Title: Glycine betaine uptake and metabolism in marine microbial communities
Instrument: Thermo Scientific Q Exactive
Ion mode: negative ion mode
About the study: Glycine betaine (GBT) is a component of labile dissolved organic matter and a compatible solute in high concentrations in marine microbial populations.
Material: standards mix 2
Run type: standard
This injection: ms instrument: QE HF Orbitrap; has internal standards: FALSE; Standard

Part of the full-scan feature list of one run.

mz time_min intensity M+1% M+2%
140.9646 2.71 1.4e5 - -
132.0558 2.73 6.1e5 - -
74.9926 2.73 3.8e5 - -
82.0287 2.73 3.1e5 - -
121.0509 2.73 2.6e5 - -
120.0557 2.73 2.1e5 - -
150.0664 2.73 2.0e5 - -
163.0617 2.73 1.9e5 - -
200.9493 2.73 1.7e5 - -
65.0134 2.73 1.6e5 - -
300.9657 2.73 1.5e5 - -
184.9373 2.73 1.4e5 - -
114.0186 2.73 1.4e5 - -
61.0271 2.74 2.9e5 - -
130.0401 2.74 2.2e5 - -
166.9567 2.76 1.1e5 - -
61.0065 2.78 1.7e5 - -
60.9783 2.79 2.3e5 - -
184.0068 2.79 1.3e5 - -
180.9575 2.81 1.8e5 - -
61.0041 2.82 4.1e5 - -
88.0028 2.82 1.7e5 - -
227.2015 2.82 8.2e4 - -
226.1060 2.85 2.7e5 - -
63.9995 2.85 1.6e5 - -
246.9299 2.85 1.4e5 - -
164.0346 2.87 2.0e5 - -
71.0127 2.87 1.4e5 - -
294.9038 2.88 1.1e5 - -
60.9474 2.93 2.9e5 - -
100.0393 2.93 1.4e5 - -
91.0290 2.94 6.5e5 - -
65.0134 2.94 4.2e5 - -
68.0130 2.94 4.0e5 - -
61.0359 2.94 2.7e5 - -
105.0447 2.94 2.6e5 - -
114.0186 2.94 2.4e5 - -
134.0350 2.94 2.1e5 - -
228.0760 2.94 1.9e5 - -
72.0079 2.94 1.7e5 - -
96.0080 2.94 1.7e5 - -
304.0498 2.94 1.3e5 - -
169.0136 2.96 4.9e5 - -
60.9791 2.96 2.6e5 - -
267.1201 2.96 2.0e5 - -
159.0666 2.96 1.3e5 - -
148.0689 2.96 1.2e5 - -
102.0549 2.97 1.3e5 - -
146.0532 2.97 1.2e5 - -
163.0617 3.00 2.0e5 - -
61.9982 3.02 2.1e5 - -
87.0076 3.02 1.6e5 - -
189.0767 3.02 1.3e5 - -
61.0268 3.03 3.2e5 - -
107.0239 3.06 1.3e5 - -
80.9156 3.06 9.6e4 - -
60.9669 3.08 2.8e5 - -
227.2015 3.08 1.1e5 - -
328.1439 3.09 3.7e5 - -
318.0644 3.09 1.4e5 - -
135.0435 3.11 1.5e5 - -
89.0232 3.11 1.2e5 - -
420.1024 3.13 3.0e5 - -
228.0697 3.13 2.5e5 - -
359.0784 3.13 1.3e5 - -
135.0496 3.14 5.0e5 - -
222.9372 3.14 1.8e5 - -
163.0038 3.14 1.5e5 - -
124.0105 3.14 1.4e5 - -
79.9561 3.16 5.0e5 - -
189.0767 3.16 1.3e5 - -
380.0652 3.17 1.9e5 - -
269.0138 3.19 3.0e5 - -
268.9692 3.19 1.6e5 - -
61.0270 3.22 3.1e5 - -
72.9919 3.23 1.2e5 - -
95.0240 3.23 9.6e4 - -
121.0397 3.25 2.1e5 - -
120.0557 3.25 1.5e5 - -
148.0507 3.26 1.2e5 - -
122.9665 3.28 1.3e5 - -
61.0269 3.29 3.0e5 - -
136.9475 3.29 9.9e4 - -
61.0047 3.31 3.2e5 - -
116.9334 3.32 4.3e5 - -
134.0350 3.32 1.9e5 - -
115.0025 3.32 1.5e5 - -
61.0170 3.34 5.9e5 - -
60.9733 3.34 2.0e5 - -
143.9148 3.34 1.3e5 - -
171.1020 3.34 1.0e5 - -
60.9671 3.36 6.9e5 - -
92.0243 3.36 4.3e5 - -
111.0553 3.36 2.1e5 - -
136.0506 3.36 2.0e5 - -
130.0400 3.36 1.2e5 - -
92.0494 3.36 1.0e5 - -
128.0343 3.36 9.0e4 - -
60.9567 3.37 3.6e5 - -
63.9995 3.37 2.0e5 - -
